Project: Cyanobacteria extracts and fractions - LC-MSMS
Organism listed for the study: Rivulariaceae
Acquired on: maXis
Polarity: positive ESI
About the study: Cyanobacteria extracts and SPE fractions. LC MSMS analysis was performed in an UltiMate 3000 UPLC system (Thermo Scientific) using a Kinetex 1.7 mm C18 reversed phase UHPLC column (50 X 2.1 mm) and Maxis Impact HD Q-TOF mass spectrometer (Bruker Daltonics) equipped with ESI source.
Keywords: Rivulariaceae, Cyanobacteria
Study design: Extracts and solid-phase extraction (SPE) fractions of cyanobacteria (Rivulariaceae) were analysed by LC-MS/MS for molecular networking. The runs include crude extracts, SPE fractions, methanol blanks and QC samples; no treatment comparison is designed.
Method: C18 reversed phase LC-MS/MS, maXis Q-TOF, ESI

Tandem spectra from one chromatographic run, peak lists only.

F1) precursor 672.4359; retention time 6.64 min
>50%	672.436
<4%	133.061	669.426	669.931

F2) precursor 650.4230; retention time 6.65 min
>50%	650.422
<4%	89.029	133.062	177.093	647.414	647.913	648.420

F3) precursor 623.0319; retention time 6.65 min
>50%	540.003	623.032
15-50%	393.964	475.990	477.984	558.016
4-15%	289.931	331.943	351.952	373.954	395.958	413.971	415.965	455.984	457.975	541.006
<4%	290.915	291.926

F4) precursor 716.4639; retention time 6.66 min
>50%	716.463
<4%	85.071	89.031	114.063	133.060	140.083	141.141	142.062	147.053	150.068	168.081	186.091	215.097	243.097	295.152	352.173	408.235	436.246	624.817	625.825	633.858	650.421	650.924	651.418	658.898	709.088	713.463	713.800	714.408	714.457

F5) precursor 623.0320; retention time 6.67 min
>50%	540.004	623.032
15-50%	393.964	455.982	475.990	477.985	558.014
4-15%	289.930	290.916	291.927	331.941	333.940	351.951	413.970	415.967	457.978	541.006
<4%	269.923	353.946	373.955	395.959	478.976	534.224

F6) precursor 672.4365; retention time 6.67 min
>50%	672.435
<4%	85.072	133.062	144.053	177.092	199.187	262.910	311.288	607.369	651.407	651.733	652.066	669.378	669.445	669.816	669.922	670.409	670.473	670.532

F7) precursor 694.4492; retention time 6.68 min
>50%	694.449
<4%	85.072	89.030	133.061	135.093	140.081	142.063	159.099	167.064	168.083	199.191	243.108	251.122	287.139	334.174	335.016	336.178	349.163	403.317	417.202	435.231	436.234	535.847	559.317	592.692	598.575	603.325	638.404	645.850	651.736	691.398	691.456	692.457

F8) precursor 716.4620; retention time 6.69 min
>50%	716.463
4-15%	140.083	150.069	168.082
<4%	80.027	120.054	133.064	136.090	141.141	142.062	169.085	170.081	179.085	187.103	209.112	215.110	334.167	436.245	448.213	598.450	623.814	625.326	625.825	650.428	650.926	659.405	683.422	696.515	706.953	713.382	713.440	714.460	714.956

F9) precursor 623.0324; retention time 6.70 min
>50%	540.004	623.031
15-50%	393.964	455.983	475.989	477.985	558.014
4-15%	289.931	331.943	351.951	391.968	413.969	415.966	457.979	541.005

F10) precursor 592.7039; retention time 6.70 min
>50%	592.702
<4%	85.072	133.061	144.053	166.069	177.095	221.122	549.003	557.222	558.219	589.427	590.253	590.360	590.431	590.695	591.029

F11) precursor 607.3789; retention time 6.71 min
>50%	607.378
<4%	85.072	89.030	133.062	144.053	177.090	199.075	200.934	563.350	563.678	569.438	604.223	604.412	605.232	605.373	605.403	605.706

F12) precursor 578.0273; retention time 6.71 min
>50%	578.026
4-15%	576.019
<4%	85.071	89.030	133.062	144.054	177.093	188.085	199.077	257.229	373.240	576.358

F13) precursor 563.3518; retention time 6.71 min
>50%	563.351
4-15%	561.346	561.677
<4%	85.071	117.067	133.061	166.068	177.095	221.124	292.253	463.337	467.070	535.246	544.471	545.469	561.126	561.258

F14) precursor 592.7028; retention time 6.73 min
>50%	592.702
<4%	85.071	89.031	124.054	133.061	144.050	158.070	166.069	177.090	499.205	511.387	549.354	557.227	558.222	559.225	589.424	590.246	590.372	590.431	590.700	591.032

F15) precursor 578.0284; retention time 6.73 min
>50%	578.026
4-15%	576.357
<4%	133.061	141.139	144.053	177.092	257.231	304.901	471.263	576.017

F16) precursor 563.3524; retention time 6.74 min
>50%	563.351
4-15%	561.345
<4%	83.055	85.070	89.031	117.064	133.062	158.943	166.070	177.091	199.076	199.188	282.271	292.251	518.228	544.478	560.807	561.132	561.677

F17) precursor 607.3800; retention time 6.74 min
>50%	607.377
<4%	89.031	133.060	144.056	177.092	200.935	257.233	344.252	355.061	563.347	563.688	564.019	564.354	578.357	590.703	604.229	604.461	605.370	605.422	605.706

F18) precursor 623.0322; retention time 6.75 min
>50%	540.003	623.032
15-50%	393.964	475.989	477.985	558.016
4-15%	269.925	289.930	331.944	351.950	353.948	373.955	413.969	415.965	455.983	457.977	478.982	541.006

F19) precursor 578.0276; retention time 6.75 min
>50%	578.027
4-15%	576.354
<4%	85.069	89.028	109.075	117.065	133.063	144.059	177.094	236.902	292.224	567.376	569.312	575.095	575.378	575.427	576.023	576.439

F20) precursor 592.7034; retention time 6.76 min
>50%	592.702
4-15%	514.230	515.234	546.251	558.222	559.227	589.240	590.253	590.698
<4%	89.029	133.060	177.093	311.112	435.236	482.208	483.205	513.230	545.254	549.337	560.217	572.237	589.428	590.427	591.035

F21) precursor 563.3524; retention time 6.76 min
>50%	563.351
4-15%	292.251	544.472	561.344	561.687
<4%	85.072	133.062	144.054	151.057	199.074	220.918	296.241	298.259	304.901	306.236	430.165	544.420	560.388	560.455	561.127	561.459

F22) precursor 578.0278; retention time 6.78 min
>50%	578.026
4-15%	519.233	576.028	576.362
<4%	85.071	97.074	121.076	150.066	159.098	177.091	236.908	265.268	297.094	300.278	415.205	486.406	491.213	520.237	537.247	561.333	575.387	576.438

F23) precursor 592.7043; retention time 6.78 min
>50%	592.705
4-15%	166.068	482.205	483.212	514.236	515.241	546.259	558.232	559.224	589.244	589.423	590.239	591.024
<4%	105.048	159.057	167.072	212.930	229.003	262.910	343.980	432.830	519.372	540.230	590.409

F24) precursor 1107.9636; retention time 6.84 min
>50%	1107.961
15-50%	155.048
4-15%	156.052	173.062	241.091	259.106	327.134	539.213	555.173	625.241	745.251	797.319	970.400	1055.436	1104.464
<4%	431.183	577.449	622.734	626.246	643.255	653.330	680.509	729.291	892.852	1012.433	1082.463

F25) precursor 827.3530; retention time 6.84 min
>50%	827.355
15-50%	824.336	824.846	825.589
4-15%	87.017	155.048	168.083	199.936	241.094	244.064	281.092	321.099	323.137	333.075	367.134	385.650	401.117	409.177	450.157	471.180	495.210	514.200	514.721	545.205	557.216	573.179	621.278	668.302	686.783	689.292	711.285	768.506	823.596	824.030	824.589	825.342

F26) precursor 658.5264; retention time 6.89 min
>50%	658.527
4-15%	236.134	420.289	474.375
<4%	107.061	144.078	162.093	262.908	299.208	402.275	403.279	421.300	456.364	457.370	475.379	476.385	523.374	656.507

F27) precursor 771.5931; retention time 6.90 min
>50%	771.591
15-50%	380.306
4-15%	116.049	168.081	226.938	281.087	378.294	381.310	437.369	439.382	768.552	769.579
<4%	362.857	440.390	607.461	711.282	755.595

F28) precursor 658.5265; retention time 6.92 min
>50%	658.526
4-15%	420.291	474.373
<4%	225.145	236.131	262.911	312.835	339.184	341.200	402.278	421.294	456.362	457.356	475.377	655.406	656.495

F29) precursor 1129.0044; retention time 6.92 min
>50%	155.048
15-50%	241.093	259.102	327.134	345.145
4-15%	156.053	168.079	173.060	413.174	431.186	499.212	517.234	1125.460	1125.964	1126.457	1126.972
<4%	69.002	109.074	242.099	346.148	415.176	436.236	475.160	518.237	575.214	671.286	689.313	757.351	843.370	870.375	996.402

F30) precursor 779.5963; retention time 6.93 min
>50%	779.594
15-50%	402.291	429.845
4-15%	304.902	400.279	403.299	431.840	461.369	761.593	762.579
<4%	104.080	116.045	132.076	133.076	147.093	168.079	175.127	203.163	224.121	243.193	313.997	350.919	380.315	427.842	428.274	433.848	457.400	458.399	477.364	747.524	758.589	763.577	776.570	777.473	777.633	777.817
